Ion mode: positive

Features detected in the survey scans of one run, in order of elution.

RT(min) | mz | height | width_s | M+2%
0.40 | 140.955 | 4.1e0 | 3 | -
0.41 | 102.090 | 5.1e0 | 6 | -
0.41 | 146.942 | 3.0e0 | 3 | -
0.42 | 128.953 | 3.3e1 | 8 | -
0.43 | 143.966 | 1.8e1 | 3 | -
0.43 | 154.971 | 9.1e0 | 10 | -
0.44 | 117.939 | 1.7e1 | 17 | -
0.44 | 115.964 | 6.1e0 | 6 | -
0.46 | 135.947 | 1.4e1 | 11 | -
0.46 | 107.952 | 6.1e0 | 4 | -
0.46 | 138.972 | 4.2e0 | 5 | -
0.47 | 130.970 | 3.7e1 | 19 | -
0.47 | 144.960 | 4.1e0 | 3 | -
0.47 | 453.788 | 2.0e0 | 4 | -
0.48 | 110.981 | 2.0e0 | 4 | -
0.52 | 116.976 | 3.0e0 | 5 | -
0.53 | 107.954 | 6.1e0 | 3 | -
0.54 | 143.961 | 2.0e1 | 6 | -
0.54 | 158.004 | 1.5e1 | 5 | -
0.54 | 139.025 | 8.1e0 | 9 | -
0.55 | 112.961 | 1.0e1 | 4 | -
0.55 | 147.945 | 5.1e0 | 5 | -
0.57 | 154.966 | 3.0e0 | 3 | -
0.57 | 241.890 | 9.8e0 | 3 | -
0.57 | 135.954 | 9.1e0 | 3 | -
0.57 | 149.033 | 4.1e0 | 3 | -
0.59 | 113.967 | 3.4e1 | 9 | -
0.60 | 118.947 | 7.7e0 | 4 | -
0.60 | 146.958 | 3.0e0 | 3 | -
0.61 | 111.032 | 5.1e0 | 5 | -
0.62 | 102.091 | 6.1e0 | 6 | -
0.62 | 107.954 | 6.1e0 | 4 | -
0.63 | 114.980 | 8.1e0 | 4 | -
0.63 | 186.964 | 2.3e1 | 11 | -
0.63 | 102.017 | 6.1e0 | 3 | -
0.63 | 297.116 | 3.0e0 | 3 | -
0.64 | 119.051 | 2.0e0 | 6 | -
0.68 | 179.077 | 3.0e0 | 3 | -
0.68 | 154.970 | 3.0e0 | 4 | -
0.69 | 368.890 | 1.3e1 | 4 | -
0.70 | 269.956 | 2.7e1 | 4 | -
0.70 | 110.267 | 1.7e1 | 3 | -
0.70 | 684.819 | 9.1e0 | 3 | -
0.70 | 153.962 | 8.1e0 | 4 | -
0.71 | 441.882 | 3.7e1 | 4 | -
0.71 | 555.862 | 3.1e1 | 3 | -
0.71 | 152.041 | 2.7e1 | 4 | -
0.71 | 524.901 | 2.5e1 | 3 | -
0.71 | 446.831 | 2.0e1 | 3 | -
0.71 | 703.793 | 1.8e1 | 2 | -
0.72 | 100.025 | 3.9e1 | 4 | -
0.72 | 149.957 | 3.8e1 | 3 | -
0.72 | 300.911 | 3.6e1 | 3 | -
0.72 | 327.905 | 2.7e1 | 3 | -
0.72 | 232.931 | 2.5e1 | 3 | -
0.77 | 1165.486 | 3.5e1 | 4 | -
0.78 | 1366.375 | 3.6e1 | 3 | -
0.79 | 1201.445 | 3.8e1 | 3 | -
0.79 | 1496.318 | 3.5e1 | 4 | -
0.79 | 990.540 | 3.3e1 | 4 | -
0.85 | 196.870 | 7.1e0 | 4 | -
0.87 | 366.890 | 1.0e1 | 3 | -
0.93 | 104.076 | 1.4e1 | 5 | -
0.94 | 115.041 | 3.2e1 | 3 | -
0.95 | 253.076 | 3.7e1 | 3 | -
0.95 | 1751.110 | 2.5e1 | 4 | -
0.95 | 204.090 | 2.3e1 | 5 | -
0.95 | 175.119 | 1.6e1 | 4 | -
0.96 | 696.739 | 2.5e1 | 3 | -
0.96 | 696.226 | 3.5e1 | 4 | -
0.96 | 146.095 | 3.4e1 | 3 | -
0.96 | 1080.289 | 3.3e1 | 4 | -
0.97 | 134.049 | 3.7e1 | 8 | -
0.97 | 577.119 | 2.4e1 | 5 | -
0.97 | 1118.232 | 1.4e1 | 3 | -
0.98 | 161.098 | 3.4e1 | 4 | -
0.98 | 414.052 | 3.1e1 | 6 | -
0.98 | 360.151 | 2.8e1 | 4 | -
0.98 | 1545.365 | 2.1e1 | 3 | -
0.98 | 1656.356 | 8.1e0 | 3 | -
0.99 | 306.011 | 2.7e1 | 3 | -
0.99 | 799.135 | 2.4e1 | 4 | -
0.99 | 370.091 | 1.3e1 | 7 | -
1.00 | 553.071 | 2.0e1 | 5 | -
1.01 | 838.149 | 1.4e1 | 2 | -
1.02 | 448.177 | 2.1e1 | 3 | -
1.02 | 105.109 | 7.1e0 | 4 | -
1.04 | 378.019 | 9.1e0 | 4 | -
1.05 | 138.060 | 1.9e1 | 2 | -
1.05 | 494.014 | 1.6e1 | 6 | -
1.05 | 973.078 | 6.1e0 | 5 | -
1.06 | 495.021 | 3.7e1 | 6 | -
1.07 | 324.016 | 2.0e1 | 3 | -
1.07 | 264.026 | 1.4e1 | 4 | -
1.07 | 533.068 | 1.4e1 | 5 | -
1.07 | 230.994 | 1.2e1 | 4 | -
1.08 | 129.016 | 8.1e0 | 5 | -
1.09 | 189.046 | 2.0e1 | 6 | -
1.10 | 159.948 | 8.1e0 | 5 | -
1.10 | 215.981 | 7.1e0 | 5 | -
1.11 | 321.966 | 2.0e1 | 3 | -
1.11 | 545.146 | 5.1e0 | 3 | -
1.12 | 348.076 | 2.9e1 | 3 | -
1.12 | 101.021 | 8.1e0 | 6 | -
1.12 | 136.061 | 7.1e0 | 2 | -
1.12 | 440.035 | 6.1e0 | 4 | -
1.12 | 134.044 | 1.5e1 | 7 | -
1.12 | 109.032 | 7.1e0 | 7 | -
1.12 | 133.058 | 6.1e0 | 3 | -
1.12 | 260.985 | 5.1e0 | 7 | -
1.13 | 130.050 | 3.7e1 | 5 | -
1.13 | 322.087 | 1.1e1 | 4 | -
1.13 | 116.033 | 3.0e0 | 4 | -
1.15 | 494.018 | 1.2e1 | 4 | -
1.15 | 721.101 | 1.0e1 | 3 | -
1.15 | 524.011 | 6.1e0 | 5 | -
1.16 | 113.965 | 1.4e1 | 3 | -
1.16 | 349.948 | 4.1e0 | 5 | -
1.17 | 305.996 | 1.4e1 | 3 | -
1.17 | 114.976 | 5.6e0 | 5 | -
1.18 | 460.217 | 8.5e0 | 5 | -
1.18 | 352.016 | 3.0e0 | 5 | -
1.19 | 147.080 | 1.8e1 | 3 | -
1.19 | 130.973 | 1.7e1 | 9 | -
1.19 | 115.044 | 1.5e1 | 7 | -
1.19 | 576.104 | 6.1e0 | 3 | -
1.19 | 105.111 | 4.1e0 | 4 | -
1.20 | 102.055 | 8.1e0 | 6 | -
1.21 | 396.046 | 3.7e1 | 6 | -
1.21 | 397.051 | 1.8e1 | 7 | -
1.21 | 102.096 | 5.1e0 | 6 | -
1.22 | 111.030 | 9.1e0 | 4 | -
1.23 | 158.964 | 2.6e1 | 10 | -
1.23 | 174.074 | 1.5e1 | 4 | -
1.23 | 490.183 | 6.1e0 | 3 | -
1.23 | 102.059 | 4.1e0 | 8 | -
1.24 | 128.954 | 1.9e1 | 14 | -
1.24 | 143.953 | 5.1e0 | 7 | -
1.24 | 110.004 | 4.1e0 | 5 | -
1.24 | 107.959 | 3.0e0 | 6 | -
1.24 | 241.890 | 3.0e0 | 4 | -
1.25 | 152.058 | 2.1e1 | 4 | -
1.26 | 495.014 | 1.8e1 | 4 | -
1.27 | 127.043 | 2.3e1 | 10 | -
1.27 | 128.075 | 7.1e0 | 4 | -
1.27 | 145.934 | 6.3e0 | 7 | -
1.27 | 334.968 | 5.1e0 | 2 | -
1.28 | 738.158 | 7.1e0 | 3 | -
1.28 | 433.016 | 6.1e0 | 4 | -
1.29 | 101.023 | 7.7e0 | 5 | -
1.29 | 112.968 | 5.1e0 | 5 | -
1.29 | 136.066 | 3.7e1 | 3 | -
1.29 | 112.052 | 1.9e1 | 3 | -
1.29 | 220.104 | 9.1e0 | 3 | -
1.29 | 153.129 | 4.1e0 | 3 | -
1.29 | 547.054 | 4.1e0 | 3 | -
1.30 | 217.135 | 3.7e1 | 3 | -
1.30 | 130.053 | 3.0e1 | 9 | -
1.30 | 152.064 | 2.4e1 | 5 | -
1.30 | 465.015 | 3.4e0 | 3 | -
1.31 | 503.218 | 1.8e1 | 3 | -
1.31 | 145.047 | 7.6e0 | 7 | -
1.32 | 275.992 | 2.5e1 | 7 | -
1.32 | 322.093 | 2.4e1 | 3 | -
1.32 | 160.100 | 4.1e0 | 3 | -
1.32 | 410.037 | 3.6e0 | 3 | -
1.33 | 143.036 | 2.0e1 | 10 | -
1.33 | 422.033 | 3.0e0 | 5 | -
1.33 | 135.943 | 3.0e0 | 5 | -
1.34 | 102.095 | 1.0e1 | 3 | -
1.34 | 439.020 | 6.1e0 | 3 | -
1.34 | 193.927 | 5.1e0 | 5 | -
1.35 | 113.023 | 2.1e1 | 5 | -
1.35 | 463.991 | 9.1e0 | 4 | -
1.35 | 461.966 | 6.1e0 | 4 | -
1.36 | 114.978 | 1.1e1 | 4 | -
1.36 | 385.981 | 6.1e0 | 2 | -
1.36 | 123.012 | 4.1e0 | 4 | -
1.36 | 431.047 | 4.1e0 | 3 | -
1.37 | 128.959 | 2.0e1 | 3 | -
1.37 | 115.043 | 1.2e1 | 3 | -
1.37 | 138.059 | 6.1e0 | 4 | -
1.37 | 270.970 | 3.0e0 | 2 | -
1.38 | 170.017 | 7.1e0 | 4 | -
1.38 | 142.962 | 5.1e0 | 4 | -
1.38 | 372.935 | 3.0e0 | 4 | -
1.39 | 243.000 | 3.6e1 | 3 | -
1.39 | 130.968 | 2.1e1 | 6 | -
1.39 | 113.969 | 1.9e1 | 7 | -
1.39 | 273.951 | 9.1e0 | 4 | -
1.40 | 241.978 | 4.1e0 | 5 | -
1.40 | 191.025 | 1.3e1 | 4 | -
1.40 | 221.092 | 4.1e0 | 4 | -
1.40 | 516.139 | 2.0e0 | 6 | -
1.41 | 104.057 | 2.5e1 | 5 | -
1.41 | 147.079 | 9.9e0 | 6 | -
1.41 | 278.019 | 7.5e0 | 5 | -
1.41 | 397.039 | 7.1e0 | 4 | -
1.42 | 261.053 | 1.5e1 | 3 | -
1.42 | 101.024 | 7.3e0 | 6 | -
